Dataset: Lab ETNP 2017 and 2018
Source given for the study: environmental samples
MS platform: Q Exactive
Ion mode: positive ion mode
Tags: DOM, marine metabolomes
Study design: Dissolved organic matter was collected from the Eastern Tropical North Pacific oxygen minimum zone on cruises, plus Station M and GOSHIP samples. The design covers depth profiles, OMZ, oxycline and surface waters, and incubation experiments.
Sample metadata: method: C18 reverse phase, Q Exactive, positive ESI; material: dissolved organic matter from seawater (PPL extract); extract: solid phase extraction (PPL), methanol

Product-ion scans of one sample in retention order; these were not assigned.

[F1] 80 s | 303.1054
83.0494/2
84.0446/3
110.0601/2
112.0754/2
123.0806/2
137.0600/2
152.0702/3
154.0497/2
208.0970/5
243.1355/4
259.1078/2
259.2020/2
271.0789/4
271.1318/2
285.0890/2
285.1481/4
286.0891/2
303.1046/100

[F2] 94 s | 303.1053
98.0603/1
109.0651/1
116.0708/1
125.0597/1
127.0389/1
167.0695/1
167.0822/2
180.1026/1
201.0908/1
208.0973/2
243.0847/1
243.1357/2
259.1444/2
259.2035/2
285.0871/2
285.1213/2
285.1531/2
303.1048/100

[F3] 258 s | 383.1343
173.0963/46
203.1066/44
213.0917/55
227.1075/44
231.1015/52
259.0975/55
273.1131/61
291.1235/49
301.1075/67
301.1440/51
305.1036/50
319.1184/100
337.1270/59
347.1136/63
347.1505/54
365.1259/99
365.1668/45
366.1615/48

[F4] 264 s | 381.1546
201.0910/25
215.1065/29
229.1229/28
243.1377/23
257.1177/33
271.1335/27
289.1129/24
289.1405/22
299.1286/29
303.1260/28
317.1047/22
317.1400/47
335.1499/23
345.1358/34
349.1402/41
363.1094/30
363.1494/58
381.1584/100

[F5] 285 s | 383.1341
203.1074/62
215.1072/62
227.1076/66
231.1016/71
259.0971/64
259.1339/68
273.1129/70
287.1286/67
301.1443/82
305.1032/70
319.1185/100
319.1550/77
337.1294/63
347.1127/62
347.1501/70
348.1500/61
365.1238/85
365.1624/90

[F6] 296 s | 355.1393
157.1012/44
173.0960/45
187.1118/48
189.0910/66
203.1070/66
217.0865/49
217.1221/52
231.1020/83
231.1375/47
245.1172/69
259.0966/54
263.1274/45
273.1124/69
277.1080/64
291.1232/100
309.1347/48
319.1178/65
337.1260/80

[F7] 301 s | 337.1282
145.1013/18
157.1015/19
171.1171/19
173.0962/19
185.0962/21
189.0909/20
203.1068/22
217.1218/20
231.1014/27
231.1375/18
245.1180/24
273.1130/30
273.1491/26
291.1243/27
301.1443/26
319.1185/34
319.1561/32
337.1309/100

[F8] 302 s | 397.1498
215.1076/26
227.1074/32
231.1017/27
245.1174/26
255.1026/27
259.0960/27
273.1123/42
287.1278/36
301.1071/37
315.1231/31
319.1179/37
333.1324/47
351.1450/28
361.1261/35
361.1670/25
379.1347/53
379.1769/27
397.1476/100

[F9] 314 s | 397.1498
173.0964/28
187.1120/32
203.1064/28
213.0919/27
227.1077/35
231.1019/28
255.1024/30
273.1122/40
287.1281/27
301.1071/37
315.1223/30
315.1589/27
319.1181/38
333.1330/40
351.1443/31
361.1251/28
379.1333/39
397.1467/100

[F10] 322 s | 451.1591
109.0652/8
253.1234/8
267.1394/8
281.1167/8
295.1320/8
299.1270/10
309.1104/8
309.1481/8
327.1218/9
327.1588/8
341.1418/8
387.1402/12
415.1272/8
415.1851/8
419.1277/9
433.1404/18
433.1923/10
451.1563/100

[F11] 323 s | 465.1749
105.0699/43
109.0651/42
123.0809/44
135.0806/43
161.0965/46
227.1076/44
281.1176/45
295.1334/56
323.1292/51
341.1391/55
355.1566/49
369.1350/45
383.1453/50
387.1457/45
401.1572/52
419.1743/45
433.1526/52
447.1661/100

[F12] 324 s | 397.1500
203.1073/22
227.1077/24
231.1021/23
245.1169/23
259.0964/21
259.1331/23
273.1122/29
287.1274/22
301.1068/21
315.1587/22
319.1176/29
333.1329/25
333.1701/24
351.1437/24
361.1273/24
361.1653/25
379.1329/31
397.1467/100

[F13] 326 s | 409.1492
199.1122/15
239.1079/14
257.1174/17
267.1375/14
271.1324/18
285.1113/17
299.1269/16
303.1214/15
327.1583/14
331.1176/20
345.1320/22
345.1693/20
363.1433/16
373.1670/19
377.1227/15
391.1322/25
391.1845/17
409.1459/100

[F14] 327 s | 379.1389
227.1069/15
241.1229/14
255.1016/13
255.1383/14
269.1181/14
269.1540/14
273.1131/15
287.1289/14
297.1490/14
301.1440/15
315.1237/17
315.1598/25
333.1342/13
333.1708/14
343.1552/17
361.1285/22
361.1671/26
379.1372/100

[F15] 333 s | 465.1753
109.0648/13
145.1012/12
147.0806/11
173.0959/12
185.0962/9
189.0914/9
201.0910/9
203.1069/9
267.1384/10
313.1439/11
341.1391/14
355.1548/10
387.1462/11
401.1577/13
415.1416/11
447.1600/17
447.2107/11
465.1794/100

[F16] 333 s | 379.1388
227.1069/13
241.1226/16
255.1382/15
269.1176/13
269.1540/12
273.1129/12
287.1289/14
297.1489/14
301.1075/12
301.1439/17
315.1229/17
315.1597/27
333.1334/18
333.1708/17
343.1547/19
361.1277/20
361.1667/27
379.1370/100

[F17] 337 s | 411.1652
199.1118/31
227.1076/43
241.1230/33
245.1179/31
259.1333/36
269.1178/35
273.1132/34
287.1284/53
301.1440/33
315.1235/51
329.1388/38
333.1340/45
347.1497/48
361.1294/31
365.1603/30
375.1443/43
393.1531/57
411.1696/100

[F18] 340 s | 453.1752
81.0338/23
105.0700/16
127.0392/26
201.0919/17
241.1228/16
269.1184/17
283.1336/19
297.1120/17
311.1286/24
329.1384/23
357.1334/19
371.1483/17
375.1439/22
389.1593/25
417.1492/19
421.1496/17
435.1627/25
453.1797/100

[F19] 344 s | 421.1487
227.1071/8
269.1205/7
269.1521/8
297.1489/9
311.1284/8
311.1650/8
315.1607/9
325.1441/9
339.1598/10
343.1559/9
357.1708/15
375.1388/9
375.1866/7
385.1673/12
389.1204/7
403.1289/12
403.1827/14
421.1476/100

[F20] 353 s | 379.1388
171.1174/12
227.1077/13
241.1228/14
255.1384/17
269.1180/12
269.1541/14
283.1336/13
287.1288/15
297.1490/17
301.1441/15
315.1231/13
315.1596/26
333.1340/13
333.1707/13
343.1548/22
361.1274/16
361.1663/29
379.1369/100

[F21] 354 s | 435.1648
119.0857/6
138.1278/11
139.1315/10
185.0963/6
283.1332/6
297.1495/7
311.1647/6
325.1436/7
339.1267/6
339.1553/6
357.1334/7
371.1460/7
371.1904/8
389.1570/6
399.1877/6
417.1469/9
417.2033/8
435.1628/100

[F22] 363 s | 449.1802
105.0699/51
109.0652/62
135.0812/46
157.1017/43
161.0963/51
171.1176/46
211.1121/46
255.1392/43
279.1389/54
283.1339/45
297.1497/43
311.1331/45
325.1442/61
353.1387/44
371.1490/47
385.1650/63
417.1589/45
431.1683/100

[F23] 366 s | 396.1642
171.1174/61
173.0966/62
187.1117/65
213.1278/65
215.1073/62
231.1024/64
241.1237/64
255.1389/66
273.1125/63
273.1478/85
283.1335/64
301.1443/100
315.1597/81
319.1548/81
333.1701/95
361.1654/96
362.1687/73
379.1783/92

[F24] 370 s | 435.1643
109.0652/7
147.0805/6
157.1013/7
225.1283/7
227.1071/7
283.1320/8
297.1485/6
325.1422/7
339.1590/7
353.1757/7
357.1720/8
371.1489/9
389.1563/7
399.1844/7
403.1375/7
417.1469/18
417.2048/7
435.1616/100

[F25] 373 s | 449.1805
83.0497/7
107.0857/7
109.0650/9
135.0806/7
157.1015/7
161.0964/7
237.1287/7
241.1222/7
283.1339/8
325.1440/9
339.1594/9
371.1484/8
385.1649/9
403.1739/9
413.2051/8
417.1539/8
431.1674/12
449.1857/100

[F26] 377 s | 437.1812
109.0650/14
123.0807/12
243.1376/12
253.1237/16
257.1170/12
267.1383/12
295.1336/12
299.1288/12
313.1439/19
341.1386/16
355.1545/13
359.1505/17
373.1651/15
391.1751/12
401.1544/18
405.1566/12
419.1679/22
437.1861/100

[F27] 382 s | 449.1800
95.0494/6
107.0858/7
109.0650/7
135.0801/7
149.0964/6
283.1333/8
297.1494/7
311.1281/7
339.1594/7
367.1537/6
371.1494/10
385.1652/9
403.1725/7
413.1555/7
417.1552/7
431.1627/12
431.2231/6
449.1846/100

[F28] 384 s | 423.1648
135.0809/12
253.1237/12
257.1172/12
285.1121/14
285.1481/13
299.1272/17
299.1636/12
313.1425/13
317.1375/12
327.1587/13
341.1745/16
359.1493/13
359.1878/12
387.1850/13
391.1361/12
405.1446/17
405.1915/15
423.1618/100

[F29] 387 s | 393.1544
227.1076/12
241.1227/11
255.1388/10
269.1195/11
269.1520/11
287.1287/11
287.1649/11
297.1490/12
301.1445/13
315.1229/11
315.1599/11
329.1390/10
329.1753/20
347.1498/10
357.1707/14
375.1437/18
375.1824/19
393.1527/100

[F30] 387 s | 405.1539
157.1012/8
253.1244/7
267.1383/8
281.1205/7
281.1547/9
299.1284/7
299.1645/8
313.1440/8
323.1648/8
327.1603/8
341.1758/12
359.1473/8
359.1881/8
369.1702/11
387.1353/11
387.1810/16
387.2318/7
405.1526/100

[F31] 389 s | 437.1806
109.0648/13
133.1014/13
215.1074/12
253.1233/13
267.1378/12
271.1331/12
285.1493/14
313.1442/16
331.1544/12
341.1382/16
359.1492/14
373.1653/14
391.1750/12
401.2025/13
405.1558/18
419.1636/21
419.2107/12
437.1848/100

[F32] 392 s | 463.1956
93.0702/11
107.0858/13
109.0650/12
119.0856/11
123.0807/11
133.1013/12
157.1013/11
159.0810/11
173.0962/13
189.0914/11
265.1230/13
339.1593/12
367.1560/12
399.1795/13
419.1714/11
427.1755/11
445.1863/19
463.2001/100

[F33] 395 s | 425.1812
109.0650/36
133.1012/32
173.0964/32
213.1268/33
227.1077/37
241.1233/39
269.1184/32
287.1290/37
301.1446/37
329.1389/57
343.1541/34
347.1495/45
361.1634/32
375.1430/33
389.1564/37
393.1553/32
407.1682/35
425.1875/100

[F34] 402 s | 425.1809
109.0646/35
133.1013/36
157.1012/36
159.0804/37
187.1119/36
217.0857/33
227.1080/40
241.1233/42
255.1378/34
269.1181/36
287.1281/39
301.1443/44
329.1386/57
347.1492/48
361.1654/42
390.1554/33
407.1666/52
425.1856/100

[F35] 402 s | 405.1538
107.0857/6
119.0855/7
157.1016/6
239.1078/6
267.1388/6
295.1691/6
299.1645/6
309.1487/7
313.1443/7
313.1806/6
323.1640/6
327.1596/10
341.1759/13
359.1880/8
369.1697/8
387.1354/8
387.1827/17
405.1527/100

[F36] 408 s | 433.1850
83.0494/5
105.0699/6
107.0857/7
109.0651/6
157.1008/6
159.0806/6
159.1170/6
173.0965/5
309.1485/7
327.1592/5
351.1590/6
355.1549/5
369.1670/9
387.1802/6
397.1566/7
401.1639/7
415.1704/16
433.1910/100

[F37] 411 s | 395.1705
173.0967/22
211.1125/23
215.1072/28
229.1225/35
243.1381/26
257.1172/24
271.1334/32
285.1490/27
299.1283/34
303.1601/23
317.1389/36
331.1535/36
345.1346/23
349.1656/25
359.1489/24
363.1440/28
377.1557/43
395.1733/100

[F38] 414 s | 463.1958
95.0857/46
107.0856/53
109.0651/62
119.0858/55
121.0649/47
133.1013/46
175.0757/67
203.1074/51
213.1274/48
283.1331/50
325.1436/57
339.1592/52
367.1554/48
385.1652/52
399.1800/51
417.1910/51
431.1720/54
445.1847/100

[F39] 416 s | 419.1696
83.0494/5
109.0650/5
171.1174/5
225.1284/6
267.1378/7
313.1431/5
323.1633/5
327.1592/5
341.1402/8
341.1700/6
355.1528/6
355.1906/9
373.1621/6
383.1881/6
387.1407/7
401.1525/14
401.2055/10
419.1671/100

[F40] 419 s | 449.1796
107.0853/7
109.0646/6
133.1011/6
135.0803/7
145.1015/7
187.1116/6
269.1537/6
281.1535/7
297.1481/7
311.1272/7
325.1430/8
353.1758/8
385.2040/11
413.2037/8
417.1479/8
431.1607/8
431.2101/7
449.1776/100

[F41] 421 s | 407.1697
157.1012/9
171.1175/9
173.0964/9
199.1121/8
283.1335/11
283.1696/10
311.1279/9
311.1645/10
329.1450/10
329.1711/10
343.1567/10
343.1873/10
361.1649/10
371.1462/9
375.1434/9
389.1542/15
389.2028/11
407.1683/100

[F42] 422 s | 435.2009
98.0964/25
105.0700/16
109.0649/15
119.0858/19
131.0856/16
145.1014/19
157.1008/17
177.0912/15
297.1491/20
311.1642/22
325.1806/15
339.1588/21
353.1756/20
357.1708/22
371.1859/24
399.1801/22
417.1924/30
435.2055/100

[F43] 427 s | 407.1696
171.1170/10
187.1119/9
255.1382/10
269.1543/9
283.1336/13
297.1492/10
301.1441/9
311.1649/10
315.1594/9
329.1388/13
329.1757/10
343.1599/10
343.1892/11
371.1872/13
375.1434/12
389.1543/14
389.2008/9
407.1682/100

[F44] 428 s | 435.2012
107.0859/16
109.0649/15
119.0855/17
185.0962/15
211.1126/18
229.1223/16
241.1230/20
251.1435/16
297.1488/17
311.1642/19
339.1594/20
357.1702/20
371.1860/23
389.1992/19
399.1756/17
403.1821/17
417.1934/42
435.2059/100

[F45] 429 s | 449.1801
93.0697/7
95.0490/7
119.0854/10
135.0802/9
165.0906/6
173.0957/7
177.0905/6
196.0602/6
267.1367/6
325.1422/6
353.1736/8
371.1440/8
385.1994/6
403.1734/6
417.1501/7
431.1545/7
431.2147/9
449.1757/100

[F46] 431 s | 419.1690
107.0857/7
109.0649/6
119.0855/6
145.1016/6
157.1012/6
173.0965/6
253.1227/6
281.1541/6
295.1691/7
309.1478/6
341.1758/7
355.1910/8
373.1617/7
383.1877/6
387.1436/7
401.1492/11
401.2035/11
419.1682/100

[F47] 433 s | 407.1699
119.0854/10
157.1013/11
173.0968/10
227.1077/10
241.1234/12
269.1181/10
283.1331/10
283.1696/10
311.1640/10
315.1594/10
329.1386/13
329.1756/11
343.1542/10
343.1911/14
375.1434/12
389.1524/16
389.2037/13
407.1680/100

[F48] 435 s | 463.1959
95.0495/8
105.0702/8
109.0647/12
121.1015/9
133.1016/12
135.0806/9
145.1018/9
147.0809/9
157.1016/9
159.0809/10
187.1122/8
215.1068/9
283.1329/10
339.1591/9
399.2201/9
431.1746/11
445.1757/12
463.2012/100

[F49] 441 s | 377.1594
157.1014/10
211.1120/10
225.1283/11
253.1230/11
257.1541/10
271.1336/12
285.1484/11
299.1281/13
299.1647/12
313.1435/10
313.1805/16
317.1387/11
331.1593/11
331.1915/11
341.1752/11
359.1490/17
359.1866/17
377.1579/100

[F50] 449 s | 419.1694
95.0856/8
107.0857/8
119.0855/9
159.0806/6
161.0965/6
175.1121/7
199.1119/6
253.1230/8
295.1337/6
295.1703/7
323.1643/8
327.1598/6
341.1754/8
355.1914/9
387.1371/8
401.1494/10
401.2014/11
419.1683/100

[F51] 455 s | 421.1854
95.0857/10
107.0858/11
109.0649/10
119.0857/10
121.1017/11
157.1006/9
173.0964/10
241.1226/10
255.1382/11
297.1493/10
325.1438/11
325.1806/10
343.1544/15
343.1915/9
357.1699/11
389.1573/12
403.1693/18
421.1838/100

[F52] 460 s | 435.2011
83.0493/51
107.0857/54
119.0857/55
123.0807/52
133.1012/63
135.0806/49
145.1015/54
147.0807/55
157.1015/53
187.1124/58
215.1066/55
225.1276/53
339.1595/57
357.1700/100
371.1852/54
385.1638/50
389.1963/50
417.1889/82

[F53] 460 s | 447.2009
95.0493/74
107.0858/100
109.0648/64
119.0860/70
121.1013/74
123.0804/71
131.0859/72
133.1018/88
157.1016/72
161.0963/65
177.0915/60
183.1178/68
187.1117/60
323.1638/60
369.1686/60
383.2242/63
415.1744/68
429.1861/99

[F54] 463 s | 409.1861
107.0856/25
119.0857/26
133.1011/27
173.0963/23
211.1133/23
225.1281/25
243.1386/24
271.1328/25
285.1489/32
299.1277/25
313.1435/33
331.1537/28
345.1701/29
359.1481/24
373.1605/32
377.1586/26
391.1705/31
409.1891/100

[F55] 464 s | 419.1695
93.0700/8
107.0856/9
109.0649/8
135.0806/7
145.1019/8
157.1015/8
161.0962/9
173.0967/9
211.1119/8
233.1286/8
281.1537/9
323.1647/10
341.1761/11
355.1905/8
383.1833/8
387.1370/9
401.1983/14
419.1679/100

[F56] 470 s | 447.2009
95.0857/10
105.0701/10
107.0858/13
109.0650/9
119.0856/8
133.1016/10
145.1013/8
159.0808/8
171.1171/9
173.0965/8
187.1119/9
189.0917/9
215.1080/8
323.1638/9
341.1748/9
369.1694/9
429.1850/15
447.2067/100

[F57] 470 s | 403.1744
95.0856/5
105.0701/4
107.0856/5
119.0856/4
147.1174/4
159.1175/5
171.1170/5
173.0965/4
183.1173/5
255.1385/4
283.1697/5
311.1650/5
343.1906/4
357.2066/6
371.1487/8
385.1581/7
385.2048/9
403.1734/100

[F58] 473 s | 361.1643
145.1013/11
157.1010/11
171.1171/12
197.1324/10
199.1120/11
209.1331/11
237.1278/12
241.1220/14
255.1383/15
269.1542/15
283.1333/14
283.1695/11
297.1490/16
297.1853/16
315.1592/15
343.1538/17
343.1908/18
361.1629/100

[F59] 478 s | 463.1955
93.0700/10
105.0699/8
107.0857/12
109.1013/8
119.0859/12
135.0810/10
157.1014/10
161.0963/9
171.1172/10
175.1123/8
177.0913/8
187.1118/10
189.0914/10
203.1067/9
367.1904/8
399.2201/9
445.1834/10
463.1918/100

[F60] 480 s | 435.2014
93.0701/59
95.0491/52
95.0857/63
107.0856/60
109.0650/74
119.0862/69
133.1013/53
135.0807/56
157.1015/70
211.1116/62
231.1522/65
241.1228/55
293.1534/58
297.1489/64
311.1642/55
357.1682/69
389.1962/55
417.1865/100

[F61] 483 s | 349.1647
145.1012/19
159.1167/19
161.0960/20
173.0962/21
187.1118/20
229.1226/24
243.1383/30
257.1536/25
271.1333/23
271.1683/20
285.1488/27
285.1849/22
289.1443/26
303.1596/29
313.1801/22
331.1544/33
331.1912/37
349.1631/100

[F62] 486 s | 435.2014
93.0700/13
95.0856/12
105.0699/11
107.0856/14
109.0651/12
109.1014/10
119.0858/13
159.1172/11
161.0963/11
173.0963/14
187.1123/10
213.1276/11
297.1496/10
311.1643/10
325.1439/10
403.1746/13
417.1862/26
435.2056/100

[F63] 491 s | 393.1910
107.0858/24
187.1118/25
213.1279/26
255.1395/31
269.1541/31
273.1492/23
283.1332/25
287.1646/26
297.1490/29
315.1593/47
329.1752/28
333.1703/24
343.1555/24
347.1853/35
357.1699/28
361.1648/27
375.1783/33
393.1960/100

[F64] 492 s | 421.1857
95.0856/11
107.0856/12
109.0651/10
119.0858/9
121.1013/10
133.1017/12
145.1015/9
171.1167/11
255.1386/9
297.1483/9
297.1851/8
325.1807/9
343.1929/9
357.1712/8
389.1568/11
403.1728/10
403.2133/9
421.1837/100

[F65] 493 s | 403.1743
107.0855/9
119.0858/7
133.1015/7
145.1013/8
159.1172/7
171.1174/8
173.0967/7
297.1854/7
311.1642/7
325.1808/8
339.1966/9
357.1697/7
357.2073/8
367.1914/8
371.1478/8
385.1627/7
385.2036/13
403.1731/100

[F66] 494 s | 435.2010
81.0702/9
95.0854/13
107.0857/12
119.0857/13
121.1012/11
133.1015/10
135.0809/10
145.1014/11
157.1013/13
161.0962/10
195.1176/10
329.1755/10
339.1598/10
357.1703/14
371.1864/9
403.1753/10
417.1873/14
435.2066/100

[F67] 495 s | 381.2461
79.0545/9
81.0701/16
83.0494/9
93.0701/18
95.0857/15
105.0700/13
107.0857/12
109.0649/8
119.0857/10
121.0650/9
121.1013/16
131.0857/11
133.1013/14
147.0805/9
159.1170/10
171.1173/9
177.1276/16
381.2467/100

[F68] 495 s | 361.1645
133.1014/11
157.1011/11
171.1169/11
195.1170/11
209.1318/11
241.1229/12
255.1386/15
269.1542/11
283.1335/16
283.1674/18
297.1494/11
301.1441/12
315.1651/11
329.1408/12
329.1770/11
343.1540/18
343.1908/22
361.1629/100

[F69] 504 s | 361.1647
157.1015/14
237.1286/14
241.1233/13
255.1383/16
269.1538/15
283.1331/15
283.1659/17
287.1645/17
297.1489/19
297.1851/15
301.1446/13
301.1808/12
315.1591/14
329.1379/13
329.1764/16
343.1538/19
343.1911/23
361.1628/100

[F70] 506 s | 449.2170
83.0496/19
93.0701/23
95.0856/21
107.0858/24
109.0650/27
119.0857/31
123.0808/23
135.0808/20
145.1016/23
161.0962/21
197.1331/22
215.1078/23
223.1124/20
371.1857/19
413.1965/24
417.1897/24
431.2060/31
449.2219/100

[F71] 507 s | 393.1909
81.0702/24
119.0859/22
133.1011/21
135.0805/22
157.1010/22
199.1113/23
227.1430/22
241.1230/22
255.1383/23
283.1337/23
287.1645/23
297.1488/25
315.1592/38
343.1541/23
347.1866/22
361.1640/23
375.1779/38
393.1953/100

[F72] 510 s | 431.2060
81.0701/7
93.0702/8
95.0494/7
95.0857/9
105.0701/8
107.0857/7
109.0649/7
109.1016/7
119.0857/10
123.0807/7
145.1013/7
149.0965/7
151.0752/7
159.1172/9
161.0965/7
385.2018/7
413.1915/14
431.2123/100

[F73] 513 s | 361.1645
107.0854/12
123.0810/12
127.0392/17
157.1015/15
171.1171/13
199.1126/13
209.1330/13
255.1387/15
269.1538/19
283.1697/17
301.1438/19
301.1800/15
315.1589/17
315.1964/13
329.1753/16
343.1522/20
343.1913/28
361.1625/100

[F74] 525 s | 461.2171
95.0858/11
105.0702/9
107.0858/11
119.0858/13
121.1010/8
123.0805/8
133.1015/10
145.1016/9
147.1171/10
149.0963/8
151.0758/10
157.1017/9
159.1176/10
173.0961/9
199.1111/8
429.1906/9
443.2518/19
461.2220/100
